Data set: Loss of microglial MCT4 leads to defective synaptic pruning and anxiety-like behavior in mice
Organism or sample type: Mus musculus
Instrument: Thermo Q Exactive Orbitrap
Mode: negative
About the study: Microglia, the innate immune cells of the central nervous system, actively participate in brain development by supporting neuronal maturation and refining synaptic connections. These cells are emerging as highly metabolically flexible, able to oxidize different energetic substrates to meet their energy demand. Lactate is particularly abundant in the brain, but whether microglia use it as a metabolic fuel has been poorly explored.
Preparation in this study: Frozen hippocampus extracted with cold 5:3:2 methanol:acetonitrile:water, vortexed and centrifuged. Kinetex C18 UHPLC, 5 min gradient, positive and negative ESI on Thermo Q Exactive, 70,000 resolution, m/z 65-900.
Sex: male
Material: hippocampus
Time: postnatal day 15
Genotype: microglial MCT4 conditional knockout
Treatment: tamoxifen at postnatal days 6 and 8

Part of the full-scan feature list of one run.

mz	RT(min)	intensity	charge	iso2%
276.820	3.89	2.3e4	1	-
98.972	3.89	2.0e4	-	-
288.929	3.89	1.8e4	-	-
215.859	3.89	1.7e4	-	-
241.217	3.89	1.7e4	-	-
232.939	3.89	1.7e4	-	-
314.838	3.89	1.3e4	-	-
180.899	3.89	1.3e4	-	-
318.777	3.89	1.2e4	-	-
237.988	3.89	1.2e4	-	-
332.877	3.89	1.1e4	-	-
262.818	3.89	1.1e4	-	-
134.942	3.89	8.1e3	-	-
248.973	3.89	7.1e3	-	-
241.860	3.89	7.1e3	-	-
306.990	3.89	6.6e3	-	-
376.029	3.89	6.3e3	-	-
137.023	3.89	5.9e3	-	-
171.005	3.89	5.1e4	-	-
259.022	3.89	4.6e4	-	-
362.050	3.89	3.2e4	-	-
156.004	3.89	2.4e4	-	-
96.971	3.89	1.7e4	-	-
125.927	3.89	1.3e4	-	-
377.013	3.89	1.2e4	-	-
252.924	3.89	1.2e4	-	-
234.941	3.89	1.1e4	-	-
445.016	3.89	8.8e3	-	-
142.974	3.89	6.2e3	-	-
179.883	3.89	6.0e3	-	-
320.837	3.90	1.9e4	-	-
254.913	3.90	1.8e4	-	-
171.019	3.90	1.4e4	-	-
244.982	3.90	9.7e3	-	-
185.081	3.90	7.1e3	-	-
238.859	3.90	6.9e3	-	-
136.941	3.90	5.8e3	-	-
219.857	3.90	5.4e3	-	-
194.901	3.91	4.2e4	-	-
197.894	3.91	3.8e4	-	-
314.784	3.91	1.8e4	-	-
323.028	3.91	1.7e4	-	-
275.871	3.91	1.7e4	-	-
216.928	3.91	1.5e4	-	-
270.931	3.91	7.2e3	-	-
240.858	3.91	1.5e4	-	-
239.860	3.91	1.4e4	-	-
100.990	3.91	7.4e3	-	-
317.779	3.92	4.0e4	-	-
318.836	3.92	1.2e4	-	-
395.756	3.92	9.4e3	-	-
278.809	3.92	6.0e3	-	-
194.945	3.93	7.5e4	-	-
116.924	3.93	2.4e4	-	-
374.796	3.93	2.1e4	-	-
229.011	3.93	2.1e4	-	-
175.945	3.93	1.7e4	-	-
348.043	3.93	1.7e4	-	-
222.120	3.93	1.6e4	-	-
426.022	3.93	1.5e4	-	-
319.044	3.93	9.9e3	-	-
297.836	3.93	3.9e3	-	-
191.019	3.94	7.8e4	-	-
346.055	3.94	7.6e4	-	-
176.935	3.94	7.2e4	-	-
242.859	3.94	2.1e4	-	-
394.755	3.94	2.0e4	-	-
322.044	3.94	7.4e3	-	-
456.774	3.94	7.3e3	-	-
117.931	3.94	5.7e3	-	-
453.781	3.94	5.7e3	-	-
154.994	3.94	5.6e3	-	-
299.825	3.94	5.5e3	-	-
290.944	3.94	5.2e3	-	-
145.031	3.94	5.2e3	-	-
199.850	3.94	2.2e4	-	-
176.942	3.94	1.5e4	-	-
317.837	3.94	1.2e4	-	-
236.861	3.94	1.2e4	-	-
319.837	3.94	1.1e4	-	-
200.985	3.94	8.3e3	-	-
370.813	3.94	5.4e3	-	-
198.917	3.94	5.0e3	-	-
169.086	3.95	4.3e3	-	-
144.976	3.96	1.5e4	-	-
311.013	3.96	4.9e3	-	-
97.974	3.97	7.4e3	-	-
210.930	3.97	4.7e3	-	-
125.899	3.98	1.0e4	-	-
261.025	3.98	7.4e3	-	-
300.101	3.98	6.7e3	-	-
216.944	3.98	4.4e3	-	-
277.820	3.99	6.4e3	-	-
163.096	3.99	5.6e3	-	-
192.022	3.99	4.8e3	-	-
199.133	3.99	4.6e3	-	-
244.939	4.00	2.7e4	-	-
261.818	4.00	5.4e3	-	-
200.850	4.01	5.8e3	-	-
241.860	4.01	5.6e3	-	-
273.966	4.02	5.9e4	1	-
144.976	4.02	1.6e4	-	-
92.032	4.02	6.9e3	-	-
292.946	4.02	6.8e3	-	-
142.981	4.02	6.0e3	-	-
119.923	4.02	5.8e3	-	-
350.882	4.02	5.2e3	-	-
233.978	4.02	5.2e3	-	-
175.952	4.02	5.0e3	-	-
97.028	4.02	4.3e3	-	-
151.039	4.02	4.2e3	-	-
355.882	4.02	4.2e3	-	-
126.904	4.02	4.1e3	-	-
306.939	4.02	4.0e3	-	-
78.965	4.03	5.7e3	-	-
153.021	4.03	4.1e3	-	-
354.881	4.04	6.9e3	-	-
216.944	4.04	4.1e3	-	-
332.802	4.04	4.0e3	-	-
190.887	4.04	3.8e3	-	-
96.975	4.05	9.5e4	-	-
356.881	4.05	7.1e3	-	-
235.871	4.05	6.0e3	-	-
238.859	4.05	4.3e3	-	-
144.110	4.05	4.0e3	-	-
196.975	4.05	3.8e3	-	-
156.065	4.05	3.4e3	-	-
197.909	4.07	3.9e3	-	-
178.890	4.08	4.2e3	-	-
315.893	4.08	3.0e3	-	-
198.917	4.09	3.1e3	-	-
146.071	4.10	4.4e3	-	-
402.763	4.11	4.3e3	-	-
339.796	4.12	5.6e4	-	-
136.039	4.12	3.5e3	-	-
299.911	4.12	3.2e3	-	-
338.794	4.13	8.9e4	-	-
337.796	4.13	8.3e4	-	-
68.013	4.13	6.9e4	-	-
334.797	4.13	6.9e4	1	66
107.035	4.13	1.8e4	-	-
194.896	4.13	1.4e4	-	-
400.762	4.13	1.4e4	-	-
145.051	4.13	1.1e4	-	-
398.761	4.13	1.1e4	-	-
399.762	4.13	1.0e4	-	-
394.764	4.13	8.7e3	-	-
396.761	4.13	5.9e3	-	-
185.081	4.13	4.6e3	-	-
116.078	4.13	4.0e3	-	-
130.094	4.13	4.0e3	-	-
137.023	4.13	3.3e3	-	-
397.762	4.13	9.2e3	-	-
145.061	4.13	3.7e3	-	-
125.023	4.13	3.7e3	-	-
301.907	4.13	3.5e3	-	-
210.930	4.14	6.9e3	-	-
125.059	4.14	3.9e3	-	-
145.086	4.14	3.8e3	-	-
172.949	4.14	3.1e3	-	-
290.894	4.15	5.8e3	-	-
318.847	4.15	4.4e3	-	-
194.917	4.16	4.6e3	-	-
190.887	4.16	3.2e3	-	-
145.889	4.16	3.1e3	-	-
132.055	4.17	2.5e4	-	-
350.860	4.17	1.8e4	-	-
194.897	4.17	1.1e4	-	-
233.923	4.17	3.3e3	-	-
192.077	4.17	3.0e3	-	-
273.883	4.18	3.4e4	-	-
270.888	4.18	7.7e3	-	-
144.976	4.18	7.6e3	-	-
121.050	4.18	7.2e3	-	-
144.055	4.18	5.9e3	-	-
171.066	4.18	5.2e3	-	-
107.037	4.18	4.4e3	-	-
154.995	4.18	4.1e3	-	-
163.061	4.19	9.0e3	-	-
160.050	4.19	5.1e3	-	-
178.876	4.19	4.7e3	-	-
189.077	4.19	4.6e3	-	-
180.951	4.19	4.3e3	-	-
126.904	4.19	3.3e3	-	-
168.027	4.19	8.9e3	-	-
200.910	4.19	6.0e3	-	-
264.854	4.19	3.8e3	-	-
174.933	4.19	3.8e3	-	-
140.034	4.19	3.5e3	-	-
171.076	4.19	3.2e3	-	-
236.921	4.20	7.0e3	-	-
278.931	4.20	6.9e3	-	-
131.035	4.20	6.3e3	-	-
274.906	4.20	6.3e3	-	-
113.987	4.20	5.9e3	-	-
190.954	4.21	2.8e4	-	-
246.981	4.21	1.9e4	-	-
196.928	4.21	1.3e4	-	-
220.913	4.21	1.2e4	-	-
270.942	4.21	1.1e4	-	-
